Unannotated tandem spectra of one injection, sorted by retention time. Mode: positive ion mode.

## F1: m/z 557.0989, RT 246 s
{89.0627, 7%} {102.0726, 4%} {118.0928, 5%} {125.0294, 4%}
{133.0836, 25%} {149.0691, 5%} {157.1394, 4%} {162.0643, 4%}
{167.0735, 4%} {169.1245, 4%} {177.1129, 15%} {181.0511, 5%}
{196.0763, 4%} {205.0775, 4%} {215.0220, 14%} {221.1361, 6%}
{233.0745, 9%} {247.0786, 4%} {249.0473, 18%} {251.0832, 6%}
{267.0505, 18%} {285.0631, 47%} {301.0554, 8%} {337.1103, 4%}
{347.0085, 42%} {347.1653, 4%} {349.0207, 4%} {349.1123, 4%}
{351.0088, 5%} {363.1322, 4%} {365.0201, 100%} {366.0295, 10%}
{465.7542, 4%} {512.1317, 7%} {513.1990, 4%} {553.8047, 5%}

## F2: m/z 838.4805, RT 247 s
{171.1598, 5%} {193.0853, 5%} {197.1282, 6%} {199.1433, 38%}
{200.1411, 6%} {230.1490, 6%} {233.0752, 11%} {235.0766, 6%}
{244.1663, 5%} {267.2036, 6%} {295.1437, 6%} {310.2075, 7%}
{312.2309, 27%} {313.2233, 12%} {337.1040, 6%} {365.1348, 7%}
{409.2763, 9%} {480.3575, 6%} {508.3443, 26%} {509.3516, 13%}
{569.2360, 6%} {584.2956, 25%} {626.9846, 6%} {682.3628, 44%}
{682.8686, 37%} {683.3634, 19%} {683.8638, 13%} {684.3668, 7%}
{703.1201, 6%} {733.1308, 5%} {738.9016, 21%} {739.4198, 16%}
{739.9020, 8%} {805.5013, 7%} {836.0508, 6%} {838.4776, 100%}

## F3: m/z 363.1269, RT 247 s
{95.0842, 22%} {105.0322, 100%} {106.0375, 47%} {106.0834, 33%}
{137.0618, 21%} {163.0737, 54%} {164.0801, 58%} {177.0565, 39%}
{191.0496, 29%} {191.0679, 25%} {195.0640, 35%} {197.0110, 36%}
{205.0387, 23%} {213.0849, 21%} {214.0709, 22%} {215.0166, 34%}
{228.1293, 23%} {232.0518, 32%} {233.0800, 34%} {243.0993, 47%}
{245.0690, 24%} {247.0853, 21%} {249.0411, 26%} {249.0749, 27%}
{251.0912, 22%} {258.0804, 40%} {267.0636, 24%} {269.0703, 25%}
{301.0801, 25%} {309.0788, 25%} {315.1252, 25%} {318.1100, 27%}
{335.0838, 21%} {353.1143, 28%} {361.1489, 24%} {361.2296, 24%}

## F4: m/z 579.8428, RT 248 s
{89.0606, 14%} {133.0842, 100%} {134.0869, 7%} {144.0748, 6%}
{166.0907, 18%} {177.1106, 66%} {199.0937, 6%} {210.1123, 6%}
{221.1389, 12%} {222.1478, 7%} {230.1546, 6%} {232.1292, 6%}
{243.1283, 6%} {254.1415, 8%} {265.1420, 8%} {267.1575, 12%}
{283.1757, 29%} {295.0459, 6%} {309.1771, 7%} {315.2065, 6%}
{337.1076, 25%} {338.1059, 12%} {353.2219, 6%} {365.1319, 18%}
{366.1372, 26%} {367.1432, 23%} {368.1445, 10%} {368.1777, 7%}
{368.9916, 6%} {369.1434, 6%} {393.0474, 6%} {421.1509, 13%}
{435.8891, 6%} {463.2447, 7%} {466.9560, 7%} {557.3199, 7%}

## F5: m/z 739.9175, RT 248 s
{229.1536, 9%} {233.0791, 9%} {234.0803, 9%} {235.0372, 8%}
{244.1280, 100%} {245.1085, 13%} {245.1326, 23%} {246.1299, 9%}
{261.1133, 10%} {329.1547, 11%} {333.2308, 11%} {405.2611, 8%}
{411.1459, 9%} {423.2922, 24%} {487.7996, 9%} {502.8485, 12%}
{503.5837, 9%} {504.2448, 43%} {505.2544, 14%} {507.1259, 8%}
{519.6760, 11%} {530.1436, 8%} {534.3093, 9%} {543.0621, 10%}
{549.3766, 8%} {550.0637, 8%} {553.3035, 18%} {579.0788, 10%}
{583.0789, 12%} {592.1003, 9%} {603.3100, 11%} {634.3282, 15%}
{635.1362, 10%} {666.8823, 13%} {667.7291, 10%} {679.0884, 12%}

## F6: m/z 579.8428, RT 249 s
{115.0784, 14%} {133.0872, 31%} {144.0765, 10%} {155.1002, 11%}
{166.0886, 11%} {177.1103, 14%} {180.0381, 12%} {217.1333, 12%}
{219.1410, 10%} {232.1329, 10%} {233.0869, 14%} {239.1508, 12%}
{245.1269, 10%} {263.0938, 16%} {265.1402, 17%} {265.1607, 13%}
{267.1501, 32%} {268.1627, 11%} {283.0891, 20%} {327.0986, 10%}
{333.1246, 10%} {337.1035, 100%} {338.1075, 18%} {339.1154, 15%}
{342.1483, 18%} {365.1337, 33%} {366.1371, 60%} {367.1396, 46%}
{369.1501, 12%} {369.1992, 10%} {385.9867, 10%} {403.1288, 11%}
{415.2530, 11%} {499.1669, 13%} {509.1400, 10%} {537.3039, 11%}

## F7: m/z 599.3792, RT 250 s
{89.0618, 8%} {120.0839, 7%} {133.0862, 100%} {144.0831, 7%}
{175.0919, 11%} {177.1111, 50%} {187.1419, 7%} {210.1140, 14%}
{215.1476, 7%} {221.1325, 18%} {232.1287, 12%} {239.1434, 14%}
{257.9314, 8%} {265.1651, 8%} {283.1698, 16%} {295.6989, 9%}
{337.1095, 11%} {340.2029, 7%} {353.2093, 8%} {357.1350, 9%}
{365.1377, 11%} {371.2241, 9%} {389.0460, 8%} {391.9717, 7%}
{399.0707, 8%} {407.0540, 13%} {435.2216, 9%} {456.2360, 7%}
{507.2936, 7%} {525.2864, 7%} {545.2816, 8%} {565.2286, 8%}
{583.3641, 8%} {587.0474, 8%} {590.8747, 9%} {597.3378, 12%}

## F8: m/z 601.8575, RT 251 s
{101.0710, 10%} {133.0851, 78%} {160.0576, 9%} {166.0890, 17%}
{177.1101, 48%} {187.1414, 13%} {188.1065, 11%} {217.0642, 10%}
{221.1440, 11%} {233.0799, 13%} {244.1584, 9%} {261.1088, 19%}
{266.1640, 20%} {283.1771, 10%} {314.7035, 10%} {327.1032, 9%}
{327.2316, 11%} {337.1017, 25%} {338.1060, 11%} {365.1359, 100%}
{366.1384, 32%} {375.2054, 10%} {399.0785, 13%} {404.7397, 12%}
{407.0572, 12%} {409.0532, 14%} {421.2521, 10%} {430.0796, 10%}
{449.7164, 9%} {470.7090, 9%} {485.0644, 10%} {529.2534, 10%}
{541.0995, 10%} {542.9370, 9%} {593.5547, 9%} {594.2761, 11%}

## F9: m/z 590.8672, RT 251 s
{133.0839, 14%} {144.0751, 15%} {154.0211, 8%} {177.1196, 15%}
{181.0462, 8%} {195.0614, 10%} {199.1214, 8%} {215.1423, 15%}
{216.1408, 8%} {233.0831, 15%} {277.0667, 11%} {277.1028, 100%}
{277.1344, 14%} {278.1063, 28%} {279.1529, 11%} {308.1316, 11%}
{309.1700, 8%} {323.1711, 9%} {337.1022, 71%} {361.1913, 8%}
{361.7142, 9%} {365.1354, 57%} {366.1427, 14%} {367.0564, 9%}
{381.1029, 11%} {405.1088, 9%} {423.8945, 12%} {443.1953, 9%}
{469.2839, 14%} {476.1346, 8%} {491.0291, 11%} {546.3729, 8%}
{560.3033, 9%} {572.1818, 9%} {588.7906, 10%} {589.3201, 11%}

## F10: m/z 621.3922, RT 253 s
{80.0534, 6%} {133.0824, 30%} {134.0889, 7%} {144.0768, 7%}
{150.0557, 6%} {177.1137, 22%} {221.1380, 10%} {229.1218, 6%}
{232.8777, 5%} {233.0736, 8%} {267.1849, 7%} {277.1036, 100%}
{278.1060, 20%} {279.1006, 8%} {279.1560, 10%} {294.1738, 6%}
{302.8621, 6%} {305.1314, 14%} {309.1298, 9%} {321.1828, 7%}
{337.1011, 34%} {348.9927, 7%} {353.0234, 6%} {353.2222, 7%}
{365.1322, 34%} {372.4609, 10%} {382.1050, 6%} {387.2394, 7%}
{438.8915, 9%} {484.0947, 7%} {485.2873, 7%} {506.9016, 6%}
{513.0093, 6%} {571.5599, 6%} {602.9654, 6%} {613.4217, 7%}

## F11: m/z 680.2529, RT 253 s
{337.1036, 54%} {337.1465, 3%} {338.1070, 12%} {339.1104, 3%}
{365.1355, 100%} {366.1393, 20%} {367.1363, 4%}

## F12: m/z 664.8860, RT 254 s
{81.0707, 3%} {95.0302, 3%} {123.0850, 3%} {155.1199, 10%}
{169.1316, 3%} {175.0978, 6%} {177.1112, 14%} {203.1217, 10%}
{221.1329, 5%} {231.1158, 11%} {233.0768, 5%} {263.1386, 100%}
{264.1423, 20%} {283.1741, 4%} {310.2111, 4%} {325.2019, 6%}
{328.1714, 4%} {337.1022, 11%} {351.1223, 3%} {351.2146, 5%}
{365.1310, 5%} {376.2151, 4%} {399.2268, 4%} {450.4789, 3%}
{525.3283, 3%} {527.3180, 5%} {549.8275, 24%} {550.3298, 23%}
{550.8309, 6%} {551.8179, 3%} {571.9166, 3%} {615.3367, 6%}
{622.3772, 5%} {637.5308, 3%} {663.3635, 4%} {664.8771, 6%}

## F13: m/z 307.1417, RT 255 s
{147.0307, 2%} {149.0561, 2%} {155.0364, 21%} {156.0438, 3%}
{173.0472, 26%} {191.0582, 42%} {199.0415, 2%} {201.0448, 2%}
{209.0684, 100%} {210.0723, 9%} {227.0801, 13%} {257.0954, 2%}

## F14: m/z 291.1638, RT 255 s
{95.0695, 5%} {113.0844, 2%} {139.0599, 2%} {155.0366, 4%}
{157.0697, 4%} {159.0649, 3%} {175.0816, 18%} {176.0825, 2%}
{191.0655, 2%} {193.0918, 100%} {194.0914, 18%} {195.0880, 6%}
{209.0687, 17%} {210.0690, 2%} {213.0915, 3%} {231.1055, 5%}
{237.1373, 3%} {273.1520, 6%}

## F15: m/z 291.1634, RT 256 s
{95.0688, 4%} {105.0353, 6%} {121.0500, 5%} {131.0919, 3%}
{139.0581, 6%} {149.0580, 4%} {156.9772, 4%} {161.0107, 3%}
{173.0439, 6%} {175.0823, 25%} {177.0762, 6%} {181.0510, 3%}
{181.0834, 4%} {191.0579, 7%} {191.0927, 5%} {192.0574, 4%}
{192.8707, 4%} {193.0908, 100%} {194.0920, 28%} {195.0516, 3%}
{195.0903, 15%} {197.0263, 3%} {197.0535, 4%} {200.0452, 3%}
{209.0702, 15%} {210.0727, 7%} {215.0290, 4%} {215.1201, 4%}
{231.1104, 13%} {237.1375, 6%} {255.1453, 6%} {257.1456, 3%}
{264.1196, 3%} {273.1527, 20%} {274.1575, 9%} {285.0685, 3%}

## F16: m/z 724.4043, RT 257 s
{163.0745, 43%} {167.0873, 41%} {181.0505, 100%} {182.0574, 50%}
{217.1186, 40%} {229.1007, 41%} {230.0779, 59%} {244.1635, 50%}
{247.1092, 52%} {269.1703, 45%} {301.8533, 40%} {337.1004, 69%}
{343.1125, 44%} {344.1019, 55%} {345.1852, 48%} {365.1367, 84%}
{366.1415, 64%} {383.1049, 48%} {446.8714, 42%} {482.2901, 51%}
{525.1107, 41%} {544.7809, 71%} {545.2757, 50%} {563.6366, 42%}
{564.4047, 49%} {571.2093, 44%} {582.3525, 54%} {591.8390, 54%}
{594.9321, 42%} {597.3223, 45%} {601.9182, 49%} {609.0414, 49%}
{634.3486, 54%} {662.6799, 43%} {685.7002, 42%} {691.3831, 61%}

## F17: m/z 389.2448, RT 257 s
{84.9581, 6%} {95.0792, 6%} {149.0204, 11%} {150.0665, 4%}
{166.0148, 7%} {169.0551, 5%} {175.0195, 4%} {177.0877, 5%}
{181.0439, 5%} {191.0619, 7%} {192.8740, 4%} {193.0436, 5%}
{193.0904, 12%} {195.0988, 6%} {209.0450, 5%} {209.0674, 17%}
{210.1042, 4%} {216.0221, 5%} {227.0878, 5%} {227.1295, 6%}
{233.0666, 5%} {245.1252, 6%} {249.0435, 5%} {261.0485, 5%}
{267.0794, 6%} {269.0878, 7%} {273.1654, 9%} {275.1137, 5%}
{287.0360, 5%} {291.1621, 4%} {303.9572, 5%} {309.0676, 7%}
{321.1272, 5%} {352.1540, 4%} {387.2382, 6%} {389.2478, 100%}

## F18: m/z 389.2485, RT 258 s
{81.0522, 4%} {110.9757, 3%} {111.0814, 3%} {149.0230, 4%}
{149.0572, 5%} {155.0408, 4%} {168.0391, 3%} {175.1812, 3%}
{179.0014, 3%} {185.0474, 3%} {187.0307, 3%} {193.0875, 13%}
{194.0843, 3%} {197.0086, 3%} {205.0788, 3%} {207.0920, 4%}
{215.0201, 8%} {217.1210, 7%} {223.0371, 3%} {227.0386, 3%}
{227.0974, 3%} {233.1123, 4%} {235.0856, 4%} {237.1135, 3%}
{249.1421, 3%} {263.9875, 5%} {275.0217, 3%} {285.0870, 3%}
{321.2140, 3%} {323.2491, 5%} {325.0484, 3%} {349.1007, 4%}
{365.1067, 3%} {380.3413, 3%} {387.2343, 4%} {389.2495, 100%}

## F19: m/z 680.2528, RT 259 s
{337.1031, 50%} {338.1068, 9%} {365.1342, 100%} {366.1385, 20%}
{367.1385, 3%}

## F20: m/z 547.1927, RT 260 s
{233.0783, 11%} {234.0795, 2%} {337.1031, 100%} {338.1074, 22%}
{339.1061, 4%}

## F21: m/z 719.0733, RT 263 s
{129.1054, 10%} {155.1164, 13%} {203.1213, 88%} {217.1411, 11%}
{231.1137, 47%} {232.1184, 12%} {242.1937, 19%} {244.1660, 35%}
{310.2091, 13%} {328.1691, 12%} {337.0939, 11%} {351.2168, 11%}
{362.2213, 12%} {404.7634, 18%} {409.7595, 10%} {410.2493, 10%}
{438.2800, 15%} {458.2941, 12%} {467.2819, 11%} {467.7906, 12%}
{477.2753, 20%} {507.2262, 20%} {524.8179, 16%} {534.3282, 13%}
{540.3262, 10%} {541.3331, 12%} {544.7924, 100%} {545.2878, 85%}
{545.7936, 21%} {573.3173, 11%} {582.3641, 27%} {640.4040, 20%}
{642.0341, 30%} {642.3697, 29%} {642.7012, 30%} {697.3909, 16%}

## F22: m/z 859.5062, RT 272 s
{172.1000, 9%} {225.1113, 9%} {229.1161, 6%} {258.1068, 7%}
{287.0839, 8%} {291.1202, 6%} {322.1534, 12%} {337.1137, 10%}
{338.1017, 10%} {340.2196, 7%} {365.1414, 13%} {394.2149, 6%}
{439.1241, 7%} {441.3106, 14%} {442.9331, 12%} {483.1494, 7%}
{517.4924, 7%} {520.2691, 6%} {537.8141, 6%} {567.3127, 12%}
{629.6215, 6%} {631.3707, 6%} {652.3650, 6%} {657.1063, 9%}
{671.3569, 6%} {676.3862, 6%} {691.9697, 7%} {699.7850, 6%}
{736.9140, 6%} {759.2710, 7%} {789.1031, 9%} {812.9156, 6%}
{850.5173, 6%} {850.9952, 11%} {855.9520, 8%} {859.4984, 100%}

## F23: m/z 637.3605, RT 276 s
{137.0952, 9%} {201.1219, 21%} {229.1540, 91%} {229.2144, 7%}
{291.1457, 9%} {295.1530, 9%} {299.1852, 8%} {321.1227, 11%}
{321.1664, 30%} {322.1646, 12%} {323.1465, 12%} {323.1841, 8%}
{325.1978, 31%} {337.1020, 100%} {338.1045, 21%} {338.1882, 7%}
{365.1406, 18%} {374.9898, 7%} {407.2005, 7%} {428.0551, 7%}
{439.2922, 8%} {440.1905, 8%} {441.2101, 7%} {449.0794, 9%}
{483.5289, 8%} {499.5841, 7%} {500.9667, 9%} {533.0166, 8%}
{588.0551, 7%} {596.9952, 9%} {599.8645, 7%} {621.6868, 7%}
{634.3174, 9%} {635.0104, 10%} {635.2209, 8%} {637.3552, 9%}

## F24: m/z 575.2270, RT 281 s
{149.0533, 5%} {152.0689, 3%} {163.0370, 4%} {163.0785, 3%}
{181.0512, 3%} {208.1018, 4%} {211.9608, 4%} {215.0261, 4%}
{225.1340, 4%} {234.0817, 8%} {243.1007, 4%} {250.1438, 3%}
{257.0872, 3%} {261.1116, 29%} {262.1115, 5%} {327.1125, 4%}
{335.1602, 3%} {337.1045, 70%} {337.1930, 3%} {338.1085, 29%}
{339.2004, 3%} {347.1863, 4%} {361.1745, 3%} {362.9857, 3%}
{365.1354, 100%} {365.3890, 3%} {366.1384, 14%} {367.1347, 5%}
{384.1098, 3%} {385.2621, 4%} {392.0886, 3%} {415.1040, 4%}
{454.0699, 3%} {467.2730, 3%} {523.8251, 3%} {559.3826, 3%}

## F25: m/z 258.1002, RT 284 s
{78.0435, 4%} {94.0621, 5%} {97.9921, 5%} {99.0449, 4%}
{100.9902, 4%} {101.0624, 4%} {105.0332, 100%} {105.0549, 5%}
{106.0393, 8%} {106.0756, 3%} {121.0991, 4%} {125.0952, 4%}
{133.1038, 3%} {135.1174, 6%} {142.9413, 3%} {160.9893, 3%}
{161.0196, 3%} {163.0737, 40%} {164.0769, 10%} {164.1189, 3%}
{177.1514, 3%} {178.9996, 9%} {181.0901, 3%} {184.0230, 4%}
{197.0106, 13%} {198.0684, 3%} {203.0946, 3%} {208.9723, 3%}
{215.0208, 21%} {215.0558, 4%} {216.0240, 3%} {221.0695, 7%}
{229.0728, 3%} {237.0403, 3%} {237.0706, 3%} {242.2403, 3%}

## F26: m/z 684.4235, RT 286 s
{91.0583, 5%} {147.1199, 6%} {164.9223, 5%} {191.0748, 7%}
{227.1773, 5%} {229.1546, 100%} {230.1585, 16%} {242.1573, 5%}
{327.1847, 5%} {337.0991, 17%} {338.1072, 8%} {339.1153, 7%}
{339.2006, 7%} {365.1324, 12%} {366.1422, 10%} {367.1438, 10%}
{393.7423, 5%} {398.2556, 6%} {433.2624, 7%} {449.7848, 9%}
{455.7666, 5%} {478.2691, 8%} {497.1299, 5%} {503.0798, 7%}
{506.3254, 9%} {513.9810, 5%} {529.4951, 5%} {534.2405, 6%}
{555.6157, 5%} {570.3466, 5%} {570.8538, 12%} {578.7782, 5%}
{598.2575, 6%} {668.3286, 5%} {680.4131, 6%} {684.4148, 7%}

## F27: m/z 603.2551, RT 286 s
{129.0640, 3%} {131.0630, 3%} {177.1096, 3%} {203.1141, 3%}
{211.1329, 3%} {243.0867, 3%} {261.1072, 29%} {262.1198, 6%}
{263.0904, 3%} {267.1670, 4%} {269.1483, 4%} {288.1940, 3%}
{289.1341, 7%} {290.1416, 5%} {290.9376, 3%} {296.0936, 3%}
{305.1438, 3%} {325.0562, 3%} {337.1086, 3%} {339.1846, 3%}
{351.2698, 3%} {365.1340, 100%} {366.1411, 27%} {366.2988, 3%}
{367.1307, 3%} {393.1842, 3%} {395.7374, 3%} {468.1895, 5%}
{470.2383, 4%} {480.5083, 4%} {491.2918, 3%} {492.0446, 4%}
{520.4151, 3%} {526.4884, 4%} {533.1529, 3%} {585.5446, 3%}

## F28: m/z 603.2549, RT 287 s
{261.1099, 22%} {262.1113, 6%} {365.1352, 100%} {366.1385, 23%}
{367.1716, 2%}

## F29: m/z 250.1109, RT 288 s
{105.0325, 81%} {106.0368, 13%} {117.0389, 4%} {129.0093, 5%}
{133.0302, 4%} {135.0513, 13%} {136.0536, 8%} {137.0509, 4%}
{157.0700, 4%} {158.0639, 4%} {160.9925, 6%} {163.0219, 15%}
{163.0726, 20%} {165.0800, 4%} {171.0174, 4%} {181.0315, 14%}
{181.0528, 9%} {193.0504, 4%} {199.0447, 100%} {200.0473, 20%}
{201.0438, 21%} {203.0540, 7%} {204.0523, 8%} {205.1429, 7%}
{207.0492, 6%} {208.9622, 4%} {209.0662, 4%} {215.0222, 5%}
{219.0509, 6%} {221.0658, 28%} {222.0739, 3%} {223.0619, 10%}
{224.0620, 4%} {239.0746, 62%} {240.0768, 26%} {241.0790, 10%}

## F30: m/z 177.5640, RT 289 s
{90.9945, 5%} {105.0335, 100%} {115.0048, 14%} {119.0468, 8%}
{131.0041, 10%} {133.0091, 4%} {134.0105, 5%} {134.0282, 8%}
{145.0802, 5%} {149.0168, 6%} {151.0277, 13%} {167.0169, 8%}
{169.0354, 8%} {173.0462, 7%}

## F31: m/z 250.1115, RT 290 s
{77.0394, 17%} {99.0270, 10%} {101.0288, 6%} {105.0351, 84%}
{115.0223, 6%} {116.0600, 6%} {119.0412, 6%} {124.9857, 6%}
{134.0131, 5%} {135.0495, 18%} {136.0511, 5%} {137.0456, 16%}
{145.0148, 6%} {148.0895, 6%} {158.9249, 6%} {163.0245, 22%}
{163.0744, 22%} {173.0628, 9%} {181.0321, 15%} {191.0652, 8%}
{199.0451, 100%} {200.0472, 29%} {201.0490, 17%} {203.0534, 8%}
{205.0552, 6%} {209.0699, 8%} {215.0357, 6%} {221.0651, 40%}
{223.0549, 7%} {229.0666, 5%} {231.1039, 7%} {239.0111, 6%}
{239.0758, 93%} {240.0740, 12%} {241.0721, 12%} {247.0831, 6%}

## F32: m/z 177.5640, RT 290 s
{77.0413, 7%} {91.0514, 5%} {105.0326, 100%} {106.0359, 9%}
{107.0414, 7%} {112.9880, 11%} {115.0069, 13%} {118.0688, 7%}
{119.0194, 5%} {133.0134, 9%} {134.1017, 4%} {136.0455, 6%}
{137.0105, 5%} {138.0950, 5%} {149.0074, 4%} {149.0289, 4%}
{152.0254, 6%} {159.0345, 5%} {167.0319, 6%}

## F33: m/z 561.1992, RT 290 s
{151.0415, 5%} {177.0531, 5%} {178.9988, 12%} {179.0344, 6%}
{196.0861, 7%} {197.0100, 17%} {215.0213, 47%} {226.0713, 6%}
{233.0279, 8%} {249.1124, 5%} {255.0523, 7%} {261.1077, 46%}
{262.1184, 7%} {268.0752, 5%} {269.1445, 5%} {277.0705, 8%}
{278.0770, 6%} {279.1064, 8%} {295.0831, 49%} {296.0856, 7%}
{313.0918, 32%} {314.0964, 7%} {314.1124, 7%} {315.0960, 5%}
{316.0484, 6%} {321.1645, 15%} {322.1579, 5%} {323.0799, 100%}
{323.1849, 18%} {324.0833, 29%} {325.1262, 9%} {325.1980, 20%}
{326.0513, 5%} {341.0907, 63%} {342.0934, 5%} {343.1942, 6%}

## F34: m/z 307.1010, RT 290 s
{102.0894, 7%} {105.0345, 29%} {106.0392, 8%} {112.9919, 11%}
{129.0603, 11%} {133.1019, 7%} {135.0481, 7%} {135.0806, 6%}
{155.0861, 7%} {159.0666, 10%} {160.9895, 9%} {161.9976, 9%}
{163.0221, 13%} {167.0254, 7%} {170.0432, 11%} {172.9940, 10%}
{181.0302, 31%} {181.1007, 8%} {183.0467, 7%} {189.0033, 10%}
{199.0455, 100%} {200.0457, 40%} {201.0387, 6%} {202.1151, 8%}
{203.0580, 9%} {210.8879, 6%} {215.0231, 18%} {221.0569, 11%}
{222.0629, 6%} {224.0820, 11%} {238.9939, 6%} {239.0782, 25%}
{251.1341, 5%} {267.0504, 7%} {276.9480, 6%} {305.2079, 6%}

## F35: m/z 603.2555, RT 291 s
{261.1078, 27%} {262.1119, 3%} {365.1349, 100%} {366.1386, 22%}
{367.1410, 3%}

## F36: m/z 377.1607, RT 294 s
{105.0338, 23%} {106.0360, 5%} {117.0906, 3%} {136.0638, 5%}
{140.0661, 3%} {154.0711, 3%} {157.0455, 4%} {160.9908, 18%}
{163.0750, 11%} {173.0480, 11%} {175.0813, 4%} {179.0014, 21%}
{189.0433, 5%} {191.0581, 11%} {197.0114, 22%} {197.0819, 37%}
{206.0859, 16%} {207.0517, 9%} {209.0678, 17%} {215.0211, 67%}
{216.0229, 9%} {219.0316, 5%} {233.0038, 4%} {233.0326, 5%}
{237.0427, 3%} {255.0555, 5%} {258.0993, 100%} {259.1027, 6%}
{261.1061, 3%} {277.0739, 22%} {278.0830, 4%} {289.1284, 7%}
{295.0834, 59%} {296.0876, 12%} {313.0947, 51%} {314.0963, 7%}

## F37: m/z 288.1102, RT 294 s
{93.0708, 11%} {105.0357, 35%} {106.0353, 9%} {115.0044, 7%}
{130.9991, 7%} {149.0584, 23%} {160.9924, 32%} {165.0676, 6%}
{173.0638, 6%} {179.0029, 15%} {180.0023, 8%} {182.0334, 8%}
{187.0992, 16%} {191.0612, 9%} {194.0623, 6%} {197.0120, 28%}
{200.0319, 10%} {207.0568, 15%} {209.0648, 10%} {215.0225, 100%}
{216.0222, 7%} {219.0117, 6%} {220.0266, 7%} {223.0659, 8%}
{225.0583, 7%} {233.0360, 8%} {233.1529, 7%} {234.0318, 8%}
{235.1702, 6%} {239.0783, 12%} {241.0782, 8%} {242.0696, 8%}
{249.1033, 7%} {270.0957, 8%} {277.0808, 11%} {285.0931, 9%}

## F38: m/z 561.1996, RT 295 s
{160.9890, 11%} {163.0717, 3%} {177.1090, 3%} {179.0010, 10%}
{197.0123, 27%} {215.0217, 80%} {216.0407, 3%} {219.0349, 4%}
{233.0344, 4%} {237.0422, 7%} {255.0531, 7%} {261.1093, 32%}
{262.1179, 6%} {277.0400, 4%} {277.0731, 17%} {278.0779, 4%}
{295.0837, 64%} {296.0894, 11%} {313.0954, 69%} {314.0983, 13%}
{321.1281, 4%} {321.1622, 4%} {323.0787, 100%} {323.1425, 5%}
{323.1856, 3%} {324.0874, 13%} {325.1982, 4%} {341.0903, 91%}
{342.0959, 15%} {344.0743, 3%} {399.1082, 7%} {417.1303, 4%}
{467.0234, 4%} {515.1875, 4%} {516.1942, 5%} {559.3466, 3%}

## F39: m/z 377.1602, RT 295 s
{105.0326, 25%} {123.0420, 3%} {145.0704, 9%} {150.0602, 4%}
{155.0341, 4%} {157.0550, 3%} {160.9898, 14%} {163.0763, 7%}
{173.0508, 5%} {177.0662, 5%} {179.0033, 25%} {189.0385, 5%}
{191.0566, 16%} {197.0121, 20%} {197.0797, 42%} {198.0135, 3%}
{206.0864, 8%} {207.0534, 4%} {209.0657, 14%} {215.0221, 65%}
{216.0234, 5%} {231.0859, 3%} {233.0339, 11%} {237.0399, 5%}
{249.0975, 12%} {255.0490, 5%} {258.0996, 100%} {277.0753, 28%}
{278.0770, 4%} {289.1298, 5%} {295.0841, 69%} {296.0929, 5%}
{307.1419, 4%} {313.0930, 51%} {314.0969, 7%} {375.2183, 5%}

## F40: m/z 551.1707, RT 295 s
{89.0647, 8%} {105.0333, 11%} {121.0990, 7%} {133.0868, 8%}
{163.0790, 12%} {179.0017, 18%} {184.0715, 9%} {189.0510, 9%}
{197.0106, 36%} {199.0395, 6%} {209.0591, 8%} {215.0224, 76%}
{219.1244, 9%} {237.0387, 6%} {239.1177, 6%} {252.1108, 7%}
{253.1233, 7%} {255.0520, 14%} {261.1095, 21%} {262.1053, 8%}
{277.0705, 29%} {295.0838, 88%} {296.0770, 8%} {311.1436, 7%}
{313.0442, 13%} {313.0951, 100%} {314.1001, 18%} {315.1273, 11%}
{331.0586, 65%} {332.0625, 8%} {333.0567, 16%} {337.1258, 9%}
{409.1015, 7%} {417.0521, 7%} {417.1187, 10%} {516.1987, 9%}

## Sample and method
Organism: Homo sapiens
Acquired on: maXis
Study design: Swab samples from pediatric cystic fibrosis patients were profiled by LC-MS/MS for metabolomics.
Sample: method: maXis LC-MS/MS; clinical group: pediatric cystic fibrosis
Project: Pediatric CF samples
